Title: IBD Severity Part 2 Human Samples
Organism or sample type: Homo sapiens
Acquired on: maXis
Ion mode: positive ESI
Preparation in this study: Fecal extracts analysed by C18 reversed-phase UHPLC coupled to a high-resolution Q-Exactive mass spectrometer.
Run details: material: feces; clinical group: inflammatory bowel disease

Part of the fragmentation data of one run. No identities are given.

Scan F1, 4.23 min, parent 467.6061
(73.027, 9)
(80.054, 10)
(89.060, 52)
(102.067, 25)
(111.074, 7)
(124.080, 25)
(133.086, 100)
(144.076, 23)
(146.093, 16)
(155.101, 12)
(166.089, 22)
(168.106, 7)
(177.112, 51)
(221.140, 12)
(265.165, 6)
(345.143, 16)
(393.204, 8)
(437.230, 6)

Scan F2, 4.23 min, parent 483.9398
(89.060, 8)
(133.086, 11)
(144.076, 8)
(166.090, 4)
(177.112, 6)
(188.103, 5)
(481.924, 100)
(482.260, 72)

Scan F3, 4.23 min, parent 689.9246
(87.043, 12)
(89.060, 52)
(102.067, 12)
(124.080, 14)
(131.071, 10)
(133.086, 100)
(144.079, 9)
(146.094, 10)
(155.100, 26)
(166.088, 8)
(168.106, 19)
(175.093, 8)
(177.112, 74)
(188.103, 9)
(199.125, 19)
(221.139, 32)
(265.164, 12)
(309.189, 12)

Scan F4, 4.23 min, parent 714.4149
(89.059, 27)
(133.086, 100)
(144.077, 31)
(166.089, 54)
(177.111, 41)
(178.116, 13)
(188.103, 61)
(210.119, 19)
(221.137, 11)
(232.127, 33)
(254.143, 22)
(276.156, 33)
(703.412, 32)
(703.915, 18)
(704.401, 12)
(711.392, 63)
(711.912, 73)
(712.423, 86)

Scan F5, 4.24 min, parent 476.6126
(89.060, 77)
(133.086, 100)
(134.090, 11)
(137.063, 19)
(144.077, 84)
(166.089, 82)
(174.072, 9)
(177.113, 70)
(178.114, 10)
(188.102, 40)
(210.116, 35)
(221.138, 28)
(232.130, 22)
(254.142, 10)
(265.164, 11)
(375.198, 9)
(419.227, 10)

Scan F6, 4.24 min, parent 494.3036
(89.060, 6)
(233.070, 4)
(396.329, 48)
(397.329, 17)
(414.339, 100)
(415.341, 35)
(447.234, 4)
(463.233, 5)
(481.246, 13)
(482.257, 8)

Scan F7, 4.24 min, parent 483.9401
(89.059, 14)
(133.086, 15)
(144.077, 9)
(166.089, 7)
(177.112, 9)
(188.103, 5)
(481.925, 100)
(482.259, 64)

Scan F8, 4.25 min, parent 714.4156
(89.060, 41)
(117.091, 18)
(133.086, 100)
(144.076, 45)
(166.089, 27)
(177.114, 70)
(188.102, 53)
(199.126, 16)
(210.118, 24)
(221.139, 41)
(232.127, 17)
(254.144, 20)
(276.158, 13)
(414.301, 23)
(711.395, 33)
(711.916, 86)
(712.425, 43)
(712.914, 17)

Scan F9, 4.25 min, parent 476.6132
(80.054, 15)
(87.044, 6)
(89.059, 66)
(102.068, 20)
(117.090, 6)
(124.081, 22)
(133.086, 100)
(134.091, 7)
(137.063, 6)
(144.077, 31)
(146.093, 7)
(155.101, 9)
(166.089, 36)
(177.112, 43)
(188.104, 12)
(210.117, 11)
(221.137, 18)
(232.130, 10)

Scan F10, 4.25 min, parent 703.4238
(87.044, 9)
(89.059, 88)
(117.090, 10)
(133.085, 100)
(134.089, 17)
(144.078, 52)
(166.090, 80)
(177.112, 68)
(188.104, 58)
(189.109, 9)
(210.118, 54)
(221.138, 32)
(232.128, 41)
(276.158, 10)
(309.191, 11)
(481.261, 9)
(644.008, 28)
(701.415, 10)

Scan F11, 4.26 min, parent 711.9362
(89.059, 39)
(113.059, 7)
(117.091, 8)
(131.071, 7)
(133.086, 100)
(134.088, 11)
(146.092, 11)
(155.099, 25)
(166.091, 10)
(175.097, 9)
(177.112, 77)
(199.124, 25)
(210.114, 8)
(221.136, 16)
(232.128, 7)
(243.152, 7)
(265.165, 13)
(414.301, 7)

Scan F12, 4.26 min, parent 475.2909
(73.028, 17)
(80.054, 19)
(87.044, 14)
(89.060, 78)
(102.068, 37)
(111.072, 10)
(124.080, 35)
(131.070, 6)
(133.086, 100)
(134.089, 7)
(144.076, 13)
(146.094, 16)
(155.100, 16)
(166.091, 11)
(177.112, 38)
(221.137, 7)
(232.128, 6)
(431.278, 8)

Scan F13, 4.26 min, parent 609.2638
(180.102, 5)
(452.247, 100)
(453.250, 26)
(470.259, 91)
(471.262, 24)
(488.270, 18)
(550.216, 34)
(551.215, 13)
(568.223, 16)

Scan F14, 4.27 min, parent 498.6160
(89.059, 7)
(133.086, 9)
(144.078, 7)
(166.089, 10)
(177.113, 5)
(453.258, 8)
(496.601, 100)
(496.935, 78)

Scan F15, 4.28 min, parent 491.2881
(89.060, 51)
(102.068, 11)
(124.080, 12)
(133.086, 100)
(137.063, 13)
(144.077, 54)
(166.089, 33)
(177.112, 53)
(188.102, 20)
(210.115, 13)
(221.138, 17)
(232.131, 13)
(411.218, 11)
(429.235, 21)
(447.239, 31)
(465.252, 27)
(483.261, 32)
(484.264, 11)

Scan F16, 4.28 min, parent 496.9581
(73.028, 6)
(80.054, 14)
(87.044, 12)
(89.060, 62)
(102.067, 24)
(124.081, 29)
(131.069, 10)
(133.086, 100)
(144.077, 33)
(146.094, 11)
(155.099, 7)
(166.090, 27)
(177.112, 37)
(188.104, 8)
(221.139, 20)
(393.210, 7)
(437.237, 8)
(453.258, 9)

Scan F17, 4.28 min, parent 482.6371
(73.029, 13)
(89.059, 71)
(102.068, 46)
(111.072, 10)
(124.081, 46)
(131.068, 9)
(133.087, 100)
(144.078, 40)
(146.095, 17)
(166.087, 23)
(177.113, 62)
(188.102, 15)
(221.140, 29)
(232.127, 8)
(291.174, 7)
(305.152, 8)
(355.266, 7)
(437.232, 9)

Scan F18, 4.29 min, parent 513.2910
(89.059, 6)
(133.086, 9)
(144.077, 10)
(166.090, 6)
(177.112, 7)
(188.103, 5)
(511.276, 100)
(511.611, 65)

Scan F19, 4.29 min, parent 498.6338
(80.054, 10)
(87.044, 9)
(89.060, 68)
(102.068, 24)
(124.080, 25)
(133.086, 100)
(144.077, 35)
(146.094, 21)
(155.099, 12)
(166.090, 23)
(177.112, 54)
(188.104, 13)
(221.138, 22)
(393.209, 11)
(437.236, 7)
(453.258, 8)
(496.599, 23)
(496.935, 23)

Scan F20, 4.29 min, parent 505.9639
(87.044, 7)
(89.060, 67)
(102.067, 9)
(133.086, 100)
(137.062, 15)
(144.077, 81)
(166.090, 68)
(175.095, 8)
(177.112, 49)
(178.113, 6)
(188.103, 38)
(210.117, 29)
(221.137, 24)
(232.132, 16)
(254.141, 6)
(419.226, 11)

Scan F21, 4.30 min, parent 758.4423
(89.059, 20)
(133.085, 100)
(144.074, 19)
(155.098, 13)
(166.091, 50)
(177.114, 24)
(188.103, 50)
(210.116, 36)
(221.138, 23)
(232.131, 32)
(254.143, 38)
(298.172, 18)
(747.432, 33)
(747.944, 27)
(748.441, 15)
(755.420, 22)
(755.941, 99)
(756.452, 43)

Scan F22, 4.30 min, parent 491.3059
(73.029, 17)
(80.054, 23)
(87.044, 10)
(89.059, 69)
(102.068, 35)
(111.073, 9)
(124.080, 37)
(131.070, 8)
(133.086, 100)
(146.094, 15)
(155.099, 23)
(177.112, 38)
(221.140, 13)
(367.127, 6)
(429.231, 10)
(447.247, 11)
(465.256, 11)
(483.263, 18)

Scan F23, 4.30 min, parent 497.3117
(87.044, 8)
(89.060, 59)
(102.067, 25)
(111.073, 7)
(124.080, 24)
(133.085, 100)
(134.090, 10)
(144.077, 33)
(146.094, 16)
(155.099, 7)
(166.090, 24)
(177.112, 48)
(188.101, 7)
(221.138, 12)
(309.190, 7)
(349.183, 8)
(393.209, 8)
(453.260, 8)

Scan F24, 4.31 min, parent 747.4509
(87.045, 13)
(89.059, 41)
(117.091, 21)
(133.086, 100)
(144.076, 47)
(166.091, 40)
(175.094, 18)
(177.111, 45)
(187.091, 8)
(188.102, 60)
(209.112, 10)
(210.115, 48)
(221.139, 20)
(232.129, 31)
(254.140, 15)
(265.162, 14)
(276.152, 8)
(309.186, 12)

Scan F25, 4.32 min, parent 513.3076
(80.055, 12)
(87.044, 7)
(89.060, 67)
(102.068, 29)
(124.080, 22)
(133.086, 100)
(144.077, 39)
(146.094, 20)
(155.099, 12)
(166.090, 22)
(177.111, 53)
(188.103, 16)
(210.115, 7)
(221.138, 17)
(393.208, 7)
(481.259, 7)
(511.275, 26)
(511.611, 25)

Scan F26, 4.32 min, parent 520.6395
(87.043, 7)
(89.060, 82)
(124.079, 8)
(133.086, 94)
(137.063, 15)
(144.077, 100)
(166.090, 94)
(175.091, 7)
(177.112, 75)
(178.115, 7)
(188.103, 45)
(210.116, 41)
(221.138, 26)
(232.129, 27)
(254.141, 14)
(283.175, 6)

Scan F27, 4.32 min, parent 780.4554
(89.059, 42)
(133.085, 69)
(134.094, 17)
(144.077, 19)
(157.083, 28)
(166.089, 41)
(177.111, 47)
(188.104, 33)
(210.117, 42)
(232.128, 29)
(254.140, 37)
(265.162, 18)
(276.159, 14)
(303.174, 15)
(769.955, 23)
(777.431, 32)
(777.958, 100)
(778.471, 78)

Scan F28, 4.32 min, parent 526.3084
(89.059, 56)
(102.066, 14)
(124.081, 14)
(133.085, 100)
(134.090, 10)
(144.076, 58)
(146.093, 13)
(166.089, 53)
(177.112, 66)
(188.103, 48)
(210.115, 33)
(221.139, 29)
(232.128, 28)
(254.141, 16)
(393.208, 10)

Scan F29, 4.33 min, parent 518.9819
(80.054, 9)
(87.045, 6)
(89.060, 66)
(102.067, 26)
(124.081, 21)
(133.086, 100)
(137.064, 5)
(144.077, 48)
(146.094, 10)
(155.098, 7)
(166.090, 55)
(177.112, 47)
(178.113, 4)
(188.103, 29)
(210.116, 16)
(221.139, 20)
(232.130, 16)
(254.144, 7)

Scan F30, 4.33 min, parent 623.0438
(289.945, 6)
(290.924, 5)
(291.940, 6)
(331.953, 8)
(351.962, 6)
(393.969, 12)
(413.977, 10)
(415.972, 7)
(455.988, 15)
(475.996, 21)
(477.991, 35)
(504.258, 5)
(540.006, 100)
(541.007, 14)
(558.017, 29)
(559.015, 5)

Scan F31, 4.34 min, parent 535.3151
(89.059, 58)
(131.070, 8)
(133.086, 100)
(137.064, 12)
(144.077, 83)
(155.100, 7)
(166.090, 69)
(175.090, 8)
(177.112, 70)
(188.104, 48)
(210.116, 37)
(221.139, 22)
(232.130, 27)
(254.143, 14)
(331.173, 9)

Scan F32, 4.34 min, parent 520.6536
(73.028, 9)
(80.055, 16)
(87.044, 10)
(89.060, 61)
(102.068, 36)
(111.073, 5)
(124.080, 31)
(131.070, 6)
(133.086, 100)
(134.089, 4)
(144.077, 6)
(146.093, 17)
(155.099, 16)
(166.090, 6)
(168.106, 7)
(177.112, 34)
(178.116, 4)
(221.137, 10)

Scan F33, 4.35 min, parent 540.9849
(89.060, 54)
(102.066, 9)
(117.090, 9)
(133.085, 74)
(144.076, 65)
(166.090, 100)
(177.112, 54)
(188.104, 64)
(210.114, 21)
(221.137, 20)
(232.129, 23)
(298.165, 8)
(331.171, 13)
(538.295, 9)

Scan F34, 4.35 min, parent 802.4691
(89.058, 10)
(117.091, 18)
(133.086, 39)
(134.089, 10)
(144.077, 21)
(166.090, 42)
(177.111, 44)
(188.101, 56)
(210.117, 37)
(221.139, 18)
(232.131, 32)
(254.142, 14)
(276.156, 17)
(791.461, 32)
(791.981, 13)
(799.443, 15)
(799.976, 100)
(800.479, 74)

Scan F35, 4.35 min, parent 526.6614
(80.054, 9)
(89.060, 77)
(102.068, 22)
(117.090, 7)
(124.081, 28)
(133.086, 100)
(144.077, 41)
(146.093, 14)
(155.100, 11)
(166.091, 25)
(168.107, 8)
(177.112, 47)
(188.103, 14)
(210.117, 8)
(221.138, 18)
(393.208, 7)
(437.235, 8)
(481.261, 7)

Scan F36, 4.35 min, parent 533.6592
(73.029, 8)
(80.055, 10)
(89.059, 57)
(102.067, 16)
(124.080, 27)
(133.086, 100)
(137.063, 10)
(144.077, 61)
(155.097, 11)
(166.090, 65)
(177.112, 73)
(188.103, 37)
(210.116, 27)
(221.137, 20)
(232.130, 24)
(254.142, 14)
(265.165, 9)
(283.173, 9)

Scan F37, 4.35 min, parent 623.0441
(289.944, 6)
(331.953, 6)
(351.958, 8)
(393.969, 16)
(413.980, 12)
(415.970, 11)
(416.967, 5)
(455.986, 18)
(475.990, 16)
(477.988, 34)
(540.006, 100)
(541.009, 11)
(558.017, 31)

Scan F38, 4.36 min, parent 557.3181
(89.059, 10)
(133.086, 18)
(144.077, 17)
(166.090, 15)
(177.112, 10)
(188.103, 6)
(221.138, 5)
(232.131, 6)
(254.142, 4)
(555.302, 100)
(555.637, 78)

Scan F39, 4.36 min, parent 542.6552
(80.055, 13)
(87.044, 9)
(89.060, 60)
(102.068, 22)
(124.080, 27)
(133.086, 100)
(134.089, 8)
(144.077, 44)
(146.094, 15)
(155.098, 10)
(166.090, 32)
(168.107, 8)
(177.112, 57)
(188.103, 20)
(210.117, 11)
(221.138, 18)
(540.626, 37)
(540.961, 24)

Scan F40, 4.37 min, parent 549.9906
(87.044, 8)
(89.059, 69)
(133.085, 90)
(134.088, 7)
(137.063, 14)
(144.077, 82)
(166.090, 100)
(175.092, 9)
(177.112, 64)
(188.103, 71)
(210.116, 44)
(221.137, 30)
(232.129, 32)
(254.144, 27)
(265.161, 7)
(276.155, 8)
(452.277, 7)

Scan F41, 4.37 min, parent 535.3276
(73.029, 8)
(80.054, 12)
(87.044, 10)
(89.060, 58)
(102.067, 32)
(111.072, 5)
(124.081, 44)
(133.086, 100)
(134.088, 6)
(144.077, 9)
(146.094, 14)
(155.098, 17)
(166.090, 12)
(177.112, 42)
(188.103, 8)
(210.115, 5)
(221.136, 10)

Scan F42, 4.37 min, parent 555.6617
(89.060, 57)
(133.086, 100)
(144.077, 90)
(166.090, 80)
(177.111, 61)
(188.103, 76)
(210.116, 44)
(221.137, 21)
(232.129, 33)
(254.143, 15)
(265.164, 16)
(276.156, 13)
(552.308, 21)
(553.318, 18)

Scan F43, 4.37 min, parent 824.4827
(89.059, 36)
(133.087, 79)
(144.077, 25)
(155.099, 17)
(166.092, 36)
(177.113, 61)
(188.103, 19)
(210.117, 30)
(232.132, 44)
(254.144, 19)
(287.150, 13)
(298.171, 16)
(331.179, 12)
(589.745, 12)
(791.952, 10)
(813.486, 19)
(821.986, 100)
(822.490, 59)

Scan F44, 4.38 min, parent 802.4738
(89.058, 13)
(115.075, 11)
(117.091, 14)
(133.085, 100)
(134.088, 15)
(142.093, 14)
(144.077, 21)
(166.089, 11)
(175.094, 19)
(177.113, 26)
(178.116, 13)
(199.126, 39)
(221.138, 54)
(243.151, 24)
(265.163, 16)
(309.195, 13)
(397.731, 11)
(800.970, 10)

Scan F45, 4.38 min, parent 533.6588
(73.028, 13)
(80.055, 12)
(87.044, 10)
(89.059, 54)
(102.067, 27)
(111.073, 6)
(117.090, 4)
(124.080, 34)
(133.086, 100)
(134.088, 4)
(144.076, 4)
(146.095, 12)
(155.099, 10)
(166.090, 6)
(175.096, 6)
(177.113, 42)
(221.140, 5)

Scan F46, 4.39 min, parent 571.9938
(89.060, 17)
(133.086, 21)
(144.077, 18)
(166.090, 21)
(177.112, 13)
(188.103, 14)
(210.117, 11)
(221.139, 5)
(232.129, 8)
(254.144, 9)
(569.978, 100)
(570.312, 90)

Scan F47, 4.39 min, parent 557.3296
(80.054, 10)
(89.060, 55)
(102.067, 21)
(124.080, 26)
(133.086, 100)
(144.076, 38)
(146.094, 13)
(155.098, 13)
(166.089, 35)
(177.112, 62)
(188.103, 18)
(210.116, 16)
(221.138, 19)
(232.129, 7)
(437.235, 7)
(525.290, 7)
(555.300, 25)
(555.637, 21)

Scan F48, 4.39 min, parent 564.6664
(87.044, 7)
(89.059, 62)
(124.080, 8)
(133.085, 100)
(137.063, 9)
(144.077, 80)
(166.090, 78)
(175.088, 9)
(177.112, 65)
(178.115, 8)
(188.103, 64)
(210.116, 39)
(221.136, 30)
(232.130, 36)
(254.141, 24)
(265.165, 9)
(276.156, 9)
(419.224, 7)

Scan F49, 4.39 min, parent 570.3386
(89.059, 61)
(102.068, 10)
(133.085, 100)
(144.077, 77)
(146.093, 12)
(166.090, 58)
(177.112, 65)
(178.117, 11)
(188.104, 56)
(210.116, 37)
(221.118, 13)
(221.136, 18)
(232.129, 34)
(254.143, 31)

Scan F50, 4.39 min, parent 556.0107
(80.055, 15)
(87.044, 8)
(89.060, 58)
(102.068, 22)
(124.081, 26)
(133.085, 100)
(144.077, 41)
(146.094, 14)
(155.100, 12)
(166.090, 34)
(168.105, 8)
(177.112, 54)
(188.103, 16)
(199.125, 9)
(210.116, 14)
(221.139, 20)
(232.131, 7)
(393.208, 9)

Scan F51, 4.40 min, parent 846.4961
(89.059, 45)
(133.085, 44)
(155.097, 13)
(166.098, 17)
(177.110, 49)
(188.105, 17)
(210.117, 19)
(221.140, 14)
(232.129, 25)
(243.150, 17)
(254.147, 11)
(429.257, 13)
(430.260, 18)
(835.462, 9)
(835.977, 23)
(843.471, 24)
(844.001, 100)
(844.499, 78)

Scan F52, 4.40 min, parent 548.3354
(73.029, 9)
(80.054, 17)
(87.044, 10)
(89.060, 70)
(102.068, 38)
(124.081, 45)
(131.070, 5)
(133.086, 100)
(134.089, 7)
(146.094, 19)
(155.099, 24)
(166.089, 5)
(168.106, 5)
(177.112, 52)
(199.126, 6)
(210.117, 5)
(221.137, 10)
(265.163, 5)

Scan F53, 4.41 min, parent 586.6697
(89.059, 24)
(133.085, 35)
(144.076, 33)
(166.089, 33)
(175.093, 5)
(177.112, 21)
(188.103, 29)
(210.117, 15)
(221.137, 7)
(232.129, 10)
(254.140, 9)
(584.651, 100)
(584.987, 93)

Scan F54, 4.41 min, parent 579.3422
(89.060, 53)
(102.068, 7)
(124.080, 10)
(133.086, 100)
(144.077, 78)
(155.100, 6)
(166.090, 77)
(175.092, 8)
(177.112, 59)
(188.103, 69)
(210.116, 33)
(221.137, 24)
(232.130, 32)
(254.143, 26)
(265.165, 6)
(276.156, 13)
(523.273, 6)
(569.312, 6)

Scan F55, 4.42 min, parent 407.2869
(107.085, 32)
(131.085, 35)
(133.101, 30)
(145.101, 76)
(147.116, 38)
(157.102, 34)
(159.116, 31)
(171.118, 31)
(185.132, 40)
(197.132, 65)
(199.149, 42)
(211.147, 39)
(213.165, 100)
(243.138, 47)
(307.242, 98)
(308.244, 33)
(335.236, 39)
(353.248, 71)

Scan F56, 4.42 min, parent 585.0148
(89.059, 51)
(102.068, 12)
(124.080, 11)
(131.070, 8)
(133.086, 100)
(144.077, 72)
(155.100, 9)
(166.090, 60)
(175.093, 10)
(177.111, 60)
(188.103, 51)
(210.116, 45)
(221.138, 24)
(232.128, 26)
(235.793, 10)
(254.142, 18)
(265.161, 9)
(276.157, 13)

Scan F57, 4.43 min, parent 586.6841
(80.054, 11)
(87.044, 9)
(89.060, 65)
(102.067, 16)
(124.080, 22)
(133.086, 100)
(134.089, 7)
(144.077, 37)
(146.093, 11)
(155.099, 13)
(166.090, 35)
(177.112, 55)
(188.103, 25)
(210.117, 12)
(221.139, 13)
(232.129, 8)
(584.652, 24)
(584.985, 18)

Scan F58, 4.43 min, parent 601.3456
(89.060, 29)
(133.086, 53)
(144.076, 37)
(166.090, 38)
(177.112, 28)
(188.103, 40)
(210.116, 27)
(221.137, 14)
(232.129, 19)
(235.799, 6)
(254.142, 13)
(276.154, 8)
(554.246, 12)
(599.328, 100)
(599.664, 90)

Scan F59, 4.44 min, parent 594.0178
(89.060, 54)
(102.066, 10)
(124.080, 14)
(133.086, 100)
(144.077, 70)
(155.099, 11)
(166.090, 68)
(175.088, 11)
(177.113, 71)
(188.103, 58)
(210.116, 35)
(221.138, 22)
(232.129, 39)
(254.143, 22)
(276.156, 9)
(343.165, 13)
(591.316, 25)
(592.322, 13)

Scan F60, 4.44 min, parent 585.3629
(80.054, 10)
(89.059, 64)
(102.067, 19)
(124.081, 33)
(133.086, 100)
(144.076, 38)
(146.094, 18)
(155.099, 14)
(166.090, 34)
(168.107, 8)
(175.095, 7)
(177.112, 58)
(188.103, 25)
(199.125, 8)
(210.117, 7)
(221.139, 19)
(232.127, 9)
(265.162, 6)

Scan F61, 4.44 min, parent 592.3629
(80.054, 6)
(87.045, 8)
(89.060, 50)
(102.067, 15)
(124.080, 28)
(133.086, 100)
(144.077, 27)
(146.094, 13)
(155.099, 19)
(166.090, 29)
(177.112, 61)
(188.103, 26)
(199.125, 8)
(210.117, 13)
(221.139, 19)
(232.129, 13)
(254.142, 10)
(343.166, 10)

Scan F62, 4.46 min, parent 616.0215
(89.059, 42)
(102.068, 8)
(117.090, 7)
(133.086, 54)
(144.076, 49)
(166.089, 60)
(177.111, 42)
(188.103, 45)
(199.126, 7)
(210.115, 35)
(221.137, 13)
(232.131, 22)
(235.793, 9)
(254.142, 22)
(276.156, 9)
(554.254, 6)
(614.002, 100)
(614.337, 100)

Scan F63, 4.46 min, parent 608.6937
(89.059, 41)
(102.067, 12)
(124.080, 16)
(133.085, 100)
(144.076, 47)
(146.094, 12)
(155.098, 18)
(166.090, 42)
(177.111, 53)
(180.102, 19)
(188.103, 33)
(210.115, 27)
(221.137, 25)
(232.129, 22)
(254.142, 14)
(303.169, 57)
(304.174, 9)
(484.242, 9)

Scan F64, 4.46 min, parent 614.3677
(87.044, 8)
(89.059, 51)
(102.068, 14)
(124.080, 20)
(131.069, 8)
(133.085, 100)
(144.076, 46)
(146.093, 8)
(155.099, 9)
(166.089, 48)
(177.111, 44)
(188.102, 37)
(210.115, 26)
(221.138, 23)
(232.128, 19)
(254.142, 10)
(265.163, 7)
(437.234, 8)

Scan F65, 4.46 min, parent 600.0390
(80.054, 9)
(87.045, 8)
(89.060, 54)
(102.068, 23)
(124.080, 16)
(133.085, 100)
(134.087, 8)
(144.076, 37)
(146.092, 13)
(155.099, 22)
(166.089, 44)
(177.112, 59)
(178.115, 8)
(188.103, 33)
(210.115, 12)
(221.137, 17)
(232.128, 8)
(265.163, 9)

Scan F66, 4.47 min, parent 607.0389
(89.059, 48)
(102.067, 23)
(124.080, 27)
(133.086, 100)
(144.076, 24)
(146.093, 17)
(155.098, 25)
(166.090, 24)
(177.112, 57)
(180.100, 13)
(188.103, 19)
(199.124, 13)
(210.115, 13)
(221.138, 19)
(232.129, 11)
(254.142, 11)
(303.169, 40)
(484.244, 9)

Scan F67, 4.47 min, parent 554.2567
(89.062, 9)
(144.082, 8)
(148.001, 8)
(213.971, 8)
(390.049, 9)
(394.102, 9)
(447.738, 9)
(453.275, 10)
(454.292, 44)
(455.293, 8)
(472.303, 9)
(486.520, 8)
(500.212, 10)
(513.223, 11)
(518.222, 38)
(536.235, 100)
(537.247, 33)
(538.237, 11)

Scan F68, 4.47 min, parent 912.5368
(89.059, 22)
(133.086, 100)
(177.112, 25)
(188.103, 21)
(221.138, 26)
(243.147, 24)
(254.143, 21)
(265.163, 22)
(308.183, 21)
(309.189, 23)
(486.287, 17)
(538.286, 17)
(644.013, 19)
(703.362, 18)
(901.526, 21)
(902.017, 17)
(910.023, 44)
(910.536, 70)

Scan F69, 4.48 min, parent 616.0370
(87.042, 11)
(89.058, 51)
(102.066, 17)
(124.078, 20)
(133.083, 100)
(144.074, 39)
(146.091, 18)
(155.096, 14)
(166.087, 42)
(177.109, 56)
(188.100, 29)
(199.120, 9)
(210.114, 12)
(221.133, 19)
(232.124, 13)
(254.136, 9)
(613.993, 10)
(614.328, 10)

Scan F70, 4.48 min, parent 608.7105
(80.053, 9)
(87.043, 10)
(89.058, 55)
(102.066, 26)
(124.078, 31)
(131.068, 7)
(133.083, 100)
(144.075, 10)
(146.091, 18)
(155.096, 24)
(166.087, 10)
(168.104, 8)
(177.109, 52)
(180.099, 10)
(188.100, 9)
(199.121, 12)
(221.134, 17)
(303.166, 38)

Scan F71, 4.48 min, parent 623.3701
(87.043, 10)
(89.058, 47)
(102.066, 19)
(124.078, 24)
(133.083, 100)
(134.086, 7)
(144.074, 21)
(146.090, 12)
(155.096, 26)
(166.087, 29)
(175.091, 7)
(177.109, 54)
(188.100, 20)
(199.122, 9)
(210.113, 13)
(221.134, 24)
(232.123, 12)
(254.137, 8)

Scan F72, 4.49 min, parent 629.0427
(89.058, 59)
(102.066, 13)
(117.089, 10)
(124.078, 25)
(133.083, 100)
(144.074, 54)
(146.090, 16)
(155.096, 23)
(166.087, 50)
(177.109, 76)
(178.112, 8)
(188.100, 45)
(199.122, 9)
(210.112, 33)
(221.135, 27)
(232.125, 16)
(254.139, 17)
(265.160, 10)

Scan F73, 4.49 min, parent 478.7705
(73.028, 8)
(80.052, 13)
(89.058, 58)
(102.065, 23)
(124.078, 19)
(133.083, 100)
(144.074, 51)
(146.090, 12)
(166.087, 30)
(177.108, 34)
(178.113, 8)
(188.099, 23)
(196.086, 8)
(210.111, 16)
(221.134, 16)
(437.227, 11)
(476.243, 8)
(477.247, 59)

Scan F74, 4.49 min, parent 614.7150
(80.053, 9)
(89.058, 51)
(102.065, 19)
(117.090, 8)
(124.078, 22)
(133.084, 100)
(134.087, 11)
(144.074, 46)
(146.091, 14)
(155.096, 16)
(166.087, 37)
(168.104, 9)
(177.109, 63)
(188.100, 26)
(199.122, 8)
(210.113, 14)
(221.134, 22)
(232.124, 13)
